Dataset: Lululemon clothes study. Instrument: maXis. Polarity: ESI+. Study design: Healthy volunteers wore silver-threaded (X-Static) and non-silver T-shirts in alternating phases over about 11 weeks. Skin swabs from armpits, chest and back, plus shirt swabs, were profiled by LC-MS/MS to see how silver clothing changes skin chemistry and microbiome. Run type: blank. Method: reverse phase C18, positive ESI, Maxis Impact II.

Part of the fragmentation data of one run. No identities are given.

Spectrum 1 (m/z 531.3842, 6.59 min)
mz,intensity
531.3871,999
381.8461,308
310.1596,287
246.9572,267
376.9199,226
99.0478,219
529.8233,192
471.3324,178
528.5039,171
89.0567,164
393.2939,164
507.9859,164
479.1512,157
524.1225,157
529.3008,157
293.2087,150
357.1283,150
330.9619,137
392.0508,137
231.1211,130
249.1528,130
167.1130,116
337.1972,116
453.9593,116
417.0910,96
507.5148,89
528.3712,89
511.3219,82
311.2162,75
489.9085,75
252.1607,41

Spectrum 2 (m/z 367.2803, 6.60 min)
mz,intensity
367.2822,999
365.1335,194
97.0974,178
355.0429,162
101.0618,157
325.6831,151
365.2665,151
161.1332,130
321.2454,130
285.8424,108
350.3120,108
344.1703,103
365.2042,103
351.2183,97
117.0931,92
293.2159,70
100.1091,54

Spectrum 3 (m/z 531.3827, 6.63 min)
mz,intensity
531.3889,999
399.8619,321
118.0779,306
172.1031,284
411.1505,248
181.0871,204
355.2834,190
364.6954,182
441.3074,182
446.7838,182
337.0222,175
508.0136,160
341.2360,153
406.8612,153
463.4671,153
516.0664,153
517.4109,153
507.5020,146
519.0022,146
179.1040,139
269.0988,139
319.2214,131
351.2110,131
206.9821,124
303.8028,124
529.3449,124
458.9764,117
496.3703,109
381.2593,102
409.3676,102
515.0580,95
371.1893,87

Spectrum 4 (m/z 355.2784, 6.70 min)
mz,intensity
355.2812,999
326.8416,327
293.2126,281
131.0811,263
238.9463,236
326.8812,218
353.1557,218
339.2083,209
313.2894,182
187.0063,173
288.9249,136
309.8971,118
325.1086,118
107.0850,91
231.9942,54

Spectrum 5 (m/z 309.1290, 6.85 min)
mz,intensity
309.1319,999
294.2505,100
272.8724,96
101.0579,92
102.9748,92
228.1672,92
283.9102,92
218.8695,89
253.9322,89
264.8722,89
290.1858,85
170.0118,70
293.2095,70
253.1490,63
237.8795,52

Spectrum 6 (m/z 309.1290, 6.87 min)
mz,intensity
309.1300,999
307.2560,170
302.3709,163
247.2738,132
95.0868,108
146.0145,105
307.2252,105
221.0164,97
290.1618,93
292.8343,74
239.0941,62
277.8821,58

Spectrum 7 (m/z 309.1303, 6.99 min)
mz,intensity
309.1310,999
288.0351,113
244.8682,97
271.2526,82
293.2841,73
174.8940,70
179.1839,67
232.8320,67
255.2346,67
291.2617,67
307.2278,64
285.8862,61
263.2925,58
177.1345,55
183.1752,49
291.1836,46
238.8045,43

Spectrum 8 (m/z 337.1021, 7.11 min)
mz,intensity
337.1006,999
126.0258,204
335.2185,197
327.3962,184
200.9219,164
310.9075,145
260.8232,125
278.2174,118
310.8689,112
321.2812,112

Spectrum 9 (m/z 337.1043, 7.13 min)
mz,intensity
337.1021,999
156.1591,253
155.0959,239
301.8097,171
193.1117,164
324.3831,157
335.2739,157
218.8718,149
277.2081,149
224.8189,142
335.2535,142
319.2173,134
169.0856,127
330.8388,127
329.2035,104
268.9645,97

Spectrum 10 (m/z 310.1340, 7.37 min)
mz,intensity
245.2273,999
109.1076,870
310.1333,870
135.1152,773
126.0502,741
287.0791,677
217.1957,644
272.8816,612
263.2326,580
218.8718,483
285.2768,419
238.2845,354
274.7236,193

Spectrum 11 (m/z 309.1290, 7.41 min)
mz,intensity
309.1295,999
218.8692,307
220.8891,289
263.2216,272
307.1570,263
223.1056,254
307.2210,228
133.0998,219
139.1099,219
95.0868,210
201.8656,202
151.1141,193
245.2269,184
274.0808,184
264.2403,166

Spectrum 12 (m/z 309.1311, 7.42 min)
mz,intensity
309.1314,999
181.1620,195
95.0770,171
105.0707,171
273.8861,160
293.1272,160
215.8743,154
245.2299,154
307.2138,142
273.1912,118
292.8068,118
305.2448,112
263.2375,100
290.8744,83

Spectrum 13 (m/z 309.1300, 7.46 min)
mz,intensity
309.1319,999
155.1136,188
228.2304,147
157.1042,142
97.0682,137
222.8857,115
219.2261,87
264.8398,87
95.0811,73
121.0985,60
306.9874,50

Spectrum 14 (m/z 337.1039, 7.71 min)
mz,intensity
337.1079,999
184.9288,157
200.8624,106
315.3478,97
317.8388,59

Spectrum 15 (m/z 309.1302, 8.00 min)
mz,intensity
309.1329,999
162.9077,166
239.1187,107
242.8532,89
252.8795,89
209.1568,59

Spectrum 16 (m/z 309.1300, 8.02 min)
mz,intensity
309.1322,999
258.8710,210
307.2030,210
218.8748,202
292.2649,202
152.0873,175
272.8783,175
289.9340,175
275.1958,149

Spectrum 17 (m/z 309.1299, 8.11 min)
mz,intensity
309.1315,999
277.1853,274
292.1904,250
258.8778,210
218.8721,161
252.8224,153
273.8632,153
276.8667,129
302.7519,48

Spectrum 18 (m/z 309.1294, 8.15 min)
mz,intensity
309.1333,999
262.8371,266
291.1972,133
177.0550,125
305.8715,92
278.7125,50

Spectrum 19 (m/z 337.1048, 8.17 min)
mz,intensity
337.1035,999
291.1634,292
308.0593,283
101.0619,221
247.8943,221
187.9607,203
300.8284,168
205.1526,150
184.8882,141
335.2149,106

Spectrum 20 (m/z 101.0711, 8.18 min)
mz,intensity
101.0710,999
96.3865,54

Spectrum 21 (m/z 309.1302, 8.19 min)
mz,intensity
309.1313,999
258.8681,174
104.9545,168
209.0847,142
185.1536,129

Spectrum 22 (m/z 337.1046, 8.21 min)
mz,intensity
337.1006,999
335.1679,208
268.1748,181
295.2379,181
280.1071,127
244.0025,67

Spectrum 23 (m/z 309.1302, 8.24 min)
mz,intensity
309.1291,999
212.0900,118
247.2078,118
306.9136,64
122.0556,32

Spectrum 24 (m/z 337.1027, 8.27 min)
mz,intensity
337.1036,999
313.8728,151
335.2731,119
331.9013,76

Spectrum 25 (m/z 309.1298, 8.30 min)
mz,intensity
309.1298,999
262.8866,209
154.0831,189
162.9074,183
260.8678,157
307.1891,150
275.2024,144
290.8944,137
218.9543,124

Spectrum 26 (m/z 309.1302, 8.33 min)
mz,intensity
309.1302,999
183.1000,380
227.1335,239
240.8929,182
280.1377,182
291.8402,173
275.0908,165
147.0850,140
292.8072,66

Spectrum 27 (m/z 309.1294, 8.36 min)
mz,intensity
309.1300,999
290.8304,176
230.8672,165
263.0955,153
237.1702,123
307.1407,112
270.2762,82

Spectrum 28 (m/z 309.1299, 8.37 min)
mz,intensity
309.1314,999
272.8163,88

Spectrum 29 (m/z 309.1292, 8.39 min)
mz,intensity
309.1292,999
307.1927,203
270.1908,159
140.9053,145
293.1372,138
305.3142,72

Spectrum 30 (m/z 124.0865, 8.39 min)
mz,intensity
124.0865,999
123.0903,219
123.9685,142

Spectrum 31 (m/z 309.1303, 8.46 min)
mz,intensity
309.1296,999
254.8337,162
130.0864,128
273.8761,114
253.1769,100
236.8787,81
197.2293,38

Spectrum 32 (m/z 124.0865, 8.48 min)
mz,intensity
124.0876,999
124.0661,191
123.0918,171
124.0375,137

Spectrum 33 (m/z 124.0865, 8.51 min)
mz,intensity
124.0874,999
84.0513,289

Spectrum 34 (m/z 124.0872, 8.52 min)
mz,intensity
124.0875,999
98.0595,161

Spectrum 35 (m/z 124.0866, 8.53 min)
mz,intensity
124.0877,999
123.0937,381

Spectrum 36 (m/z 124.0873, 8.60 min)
mz,intensity
124.0877,999
123.0936,224
124.0351,141
123.9619,49

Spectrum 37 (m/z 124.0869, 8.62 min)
mz,intensity
124.0888,999
124.0377,361
123.0942,269
124.3502,128
124.2037,99

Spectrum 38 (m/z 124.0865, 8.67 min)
mz,intensity
124.0864,999
123.0920,366
124.0528,143
124.0329,90

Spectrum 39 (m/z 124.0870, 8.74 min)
mz,intensity
124.0865,999
83.0609,105

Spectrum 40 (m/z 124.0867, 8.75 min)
mz,intensity
124.0870,999
124.0393,111
124.1303,111
123.0927,77
